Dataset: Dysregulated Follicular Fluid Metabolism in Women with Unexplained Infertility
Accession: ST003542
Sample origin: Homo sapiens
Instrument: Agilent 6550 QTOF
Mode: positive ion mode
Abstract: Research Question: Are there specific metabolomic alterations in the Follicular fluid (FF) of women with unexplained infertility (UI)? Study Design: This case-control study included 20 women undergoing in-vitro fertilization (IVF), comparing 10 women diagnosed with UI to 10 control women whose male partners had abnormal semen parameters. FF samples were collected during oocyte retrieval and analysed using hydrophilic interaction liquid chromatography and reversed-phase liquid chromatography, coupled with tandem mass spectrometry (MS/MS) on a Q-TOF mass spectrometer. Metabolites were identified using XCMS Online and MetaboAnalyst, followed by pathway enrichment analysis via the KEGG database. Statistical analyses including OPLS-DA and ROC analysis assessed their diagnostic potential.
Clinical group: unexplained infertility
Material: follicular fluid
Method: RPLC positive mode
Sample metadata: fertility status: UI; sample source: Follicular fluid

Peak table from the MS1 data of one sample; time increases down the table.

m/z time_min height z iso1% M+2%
344.2069 8.39 3.8e3 - - -
103.0523 8.39 3.4e3 - - -
916.5564 8.44 2.4e4 - - -
469.7723 8.44 2.2e4 - - -
512.3257 8.44 1.6e4 1 28 -
523.8198 8.44 1.5e4 - - -
488.3506 8.44 8.8e3 - - -
439.3115 8.44 6.8e3 - - -
251.2332 8.44 3.9e3 - - -
656.8239 8.49 1.9e4 2 65 -
679.3927 8.49 1.8e4 2 63 -
638.8419 8.49 1.1e4 2 69 -
564.2956 8.49 1.0e4 - - -
438.3355 8.49 9.2e3 - - -
500.2693 8.49 9.2e3 - - -
420.9022 8.49 8.5e3 - - -
428.3299 8.49 8.4e3 - - -
649.8821 8.49 7.9e3 - - -
681.8681 8.49 7.7e3 2 72 -
466.3659 8.49 7.4e3 - - -
337.2681 8.49 6.6e3 - - -
417.3283 8.49 5.3e3 - - -
281.2421 8.49 4.6e3 - - -
299.3007 8.49 4.1e3 - - -
413.2987 8.54 2.4e4 - - -
633.8664 8.54 2.2e4 - - -
533.7950 8.54 1.8e4 - - -
522.8048 8.54 1.7e4 - - -
424.9276 8.54 1.3e4 3 63 -
504.2996 8.54 1.3e4 1 30 -
426.5774 8.54 1.3e4 - - -
528.4018 8.54 1.1e4 - - -
670.3850 8.54 9.4e3 2 93 -
540.3078 8.54 8.3e3 - - -
524.2678 8.54 8.0e3 - - -
271.1495 8.54 6.8e3 - - -
548.3398 8.54 6.7e3 - - -
361.2680 8.54 6.1e3 - - -
411.2838 8.54 5.8e3 - - -
348.2841 8.54 5.4e3 - - -
550.2727 8.54 5.2e3 - - -
441.3591 8.54 4.8e3 - - -
322.2663 8.54 4.5e3 - - -
422.3758 8.54 3.8e3 - - -
480.7949 8.58 1.6e4 - - -
960.5815 8.58 1.5e4 - - -
701.4043 8.58 1.4e4 2 62 -
491.7852 8.58 1.2e4 2 71 -
600.2714 8.58 9.7e3 - - -
660.8548 8.58 8.5e3 2 77 -
671.8954 8.58 7.0e3 - - -
594.2559 8.58 5.9e3 - - -
444.2786 8.58 5.8e3 - - -
703.8793 8.58 5.4e3 - - -
604.2761 8.58 4.0e3 - - -
425.3652 8.58 3.9e3 - - -
441.2543 8.64 2.6e4 3 49 -
433.9273 8.64 2.3e4 3 74 -
678.4150 8.64 2.0e4 2 64 -
526.2878 8.64 1.7e4 - - -
428.2509 8.64 1.6e4 - - -
435.5780 8.64 1.5e4 3 69 -
678.8370 8.64 1.3e4 2 75 -
532.3767 8.64 1.0e4 - - -
472.3552 8.64 8.9e3 - - -
429.9031 8.64 8.8e3 3 72 -
440.9011 8.64 8.4e3 - - -
572.4266 8.64 8.3e3 - - -
315.1755 8.64 8.2e3 - - -
692.8967 8.64 7.8e3 1 63 -
468.3816 8.64 6.8e3 - - -
476.2657 8.64 4.8e3 - - -
591.2417 8.64 3.4e3 - - -
553.3314 8.68 2.6e4 2 60 -
679.4075 8.68 2.1e4 2 68 -
279.6426 8.68 1.6e4 2 31 -
723.4179 8.68 9.8e3 2 65 -
558.2870 8.68 9.2e3 1 40 -
555.8083 8.68 7.6e3 - - -
594.4113 8.68 6.2e3 - - -
510.3923 8.68 6.1e3 - - -
514.2984 8.68 6.0e3 - - -
291.6428 8.68 5.4e3 - - -
540.3596 8.68 5.3e3 - - -
483.2416 8.68 5.2e3 - - -
551.3039 8.68 5.1e3 - - -
585.2206 8.68 4.2e3 - - -
256.2589 8.68 3.5e3 - - -
438.3708 8.68 3.4e3 - - -
466.4016 8.68 3.3e3 - - -
442.9266 8.74 2.6e4 - - -
688.8915 8.74 2.6e4 2 59 -
666.3661 8.74 2.1e4 - - -
526.3870 8.74 2.0e4 1 29 -
450.2544 8.74 1.9e4 3 80 -
674.3488 8.74 1.9e4 - - -
424.3366 8.74 1.7e4 1 33 -
989.6421 8.74 1.3e4 1 50 -
444.5788 8.74 1.1e4 3 65 -
502.8074 8.74 1.1e4 - - -
539.3065 8.74 1.1e4 2 55 -
700.4283 8.74 1.0e4 2 68 -
576.4012 8.74 1.0e4 1 36 -
455.2878 8.74 8.7e3 - - -
700.8494 8.74 7.8e3 2 73 -
590.3149 8.74 7.7e3 1 49 -
455.5763 8.74 7.7e3 - - -
714.4112 8.74 6.7e3 2 81 -
437.5845 8.74 6.4e3 - - -
682.8675 8.74 6.3e3 2 73 -
457.2282 8.74 6.1e3 - - -
270.2745 8.74 3.7e3 - - -
799.4701 8.74 3.3e3 - - -
778.9794 8.74 3.1e3 - - -
508.3291 8.79 2.6e4 - - -
485.3404 8.79 2.4e4 - - -
527.3064 8.79 2.0e4 2 48 -
610.4070 8.79 1.6e4 1 33 -
638.4366 8.79 9.8e3 1 40 -
526.3171 8.79 9.5e3 - - -
977.6441 8.79 8.1e3 - - -
615.3625 8.79 7.4e3 - - -
745.4294 8.79 6.1e3 - - -
616.4491 8.79 5.7e3 - - -
715.9187 8.79 3.6e3 - - -
470.6043 8.83 2.6e4 3 65 -
457.6018 8.83 2.5e4 3 72 -
463.6124 8.83 2.4e4 - - -
464.9290 8.83 1.8e4 - - -
701.4201 8.83 1.3e4 2 62 -
688.3774 8.83 1.2e4 - - -
696.3620 8.83 1.1e4 - - -
463.9470 8.83 9.8e3 - - -
575.3596 8.83 9.6e3 - - -
620.4231 8.83 8.8e3 - - -
786.9684 8.83 7.4e3 2 80 -
452.2606 8.83 6.9e3 - - -
516.3807 8.83 6.7e3 - - -
459.5883 8.83 6.7e3 - - -
512.4070 8.83 6.4e3 - - -
470.2539 8.83 5.7e3 - - -
584.3887 8.83 3.9e3 - - -
710.9031 8.89 1.5e4 2 63 -
296.6636 8.89 8.1e3 2 60 -
535.2919 8.89 6.9e3 - - -
269.2216 8.89 4.8e3 - - -
736.9229 8.89 3.9e3 - - -
360.3058 8.89 3.4e3 - - -
289.1728 8.89 3.0e3 - - -
267.6429 8.95 2.1e4 2 29 -
551.3471 8.95 2.1e4 1 34 -
529.3650 8.95 1.5e4 - - -
659.3881 8.95 1.4e4 1 36 -
478.6227 8.95 1.2e4 - - -
723.4325 8.95 1.1e4 2 59 -
466.6011 8.95 1.1e4 3 64 -
473.9291 8.95 8.8e3 - - -
699.9005 8.95 8.7e3 - - -
557.8234 8.95 7.7e3 - - -
710.3918 8.95 7.6e3 - - -
356.3462 8.95 6.3e3 - - -
556.4318 8.95 5.6e3 - - -
304.2947 8.95 5.1e3 - - -
637.4064 8.95 4.6e3 - - -
507.8185 8.95 4.3e3 - - -
597.4110 8.95 3.6e3 - - -
500.3837 8.95 3.5e3 - - -
643.4713 8.95 3.1e3 - - -
479.6047 8.99 1.6e4 3 64 -
400.3346 8.99 1.5e4 - - -
732.9167 8.99 1.2e4 2 67 -
619.3944 8.99 8.6e3 - - -
721.9129 8.99 6.7e3 - - -
600.4568 8.99 5.8e3 - - -
999.6447 8.99 5.4e3 - - -
781.4574 8.99 2.8e3 - - -
486.9519 9.05 2.6e4 3 80 -
703.4139 9.05 2.1e4 1 36 -
618.4479 9.05 1.9e4 1 39 -
595.3731 9.05 1.5e4 1 39 -
745.4476 9.05 8.3e3 2 75 -
560.4061 9.05 6.9e3 - - -
754.9772 9.05 6.3e3 2 79 -
681.4320 9.05 4.8e3 - - -
641.4359 9.05 3.7e3 - - -
124.9977 9.05 2.9e3 - - -
494.2799 9.10 1.6e4 3 77 -
663.4197 9.10 1.1e4 - - -
568.8456 9.10 1.0e4 - - -
579.8369 9.10 1.0e4 2 67 -
754.9301 9.10 9.8e3 2 66 -
573.3902 9.10 8.1e3 - - -
766.4693 9.10 7.9e3 2 75 -
488.6058 9.10 7.5e3 - - -
429.2108 9.10 6.9e3 - - -
313.2685 9.10 6.5e3 - - -
662.4727 9.14 1.1e4 1 46 -
639.3999 9.14 1.0e4 1 45 -
767.4633 9.14 7.7e3 2 74 -
495.9511 9.14 7.7e3 - - -
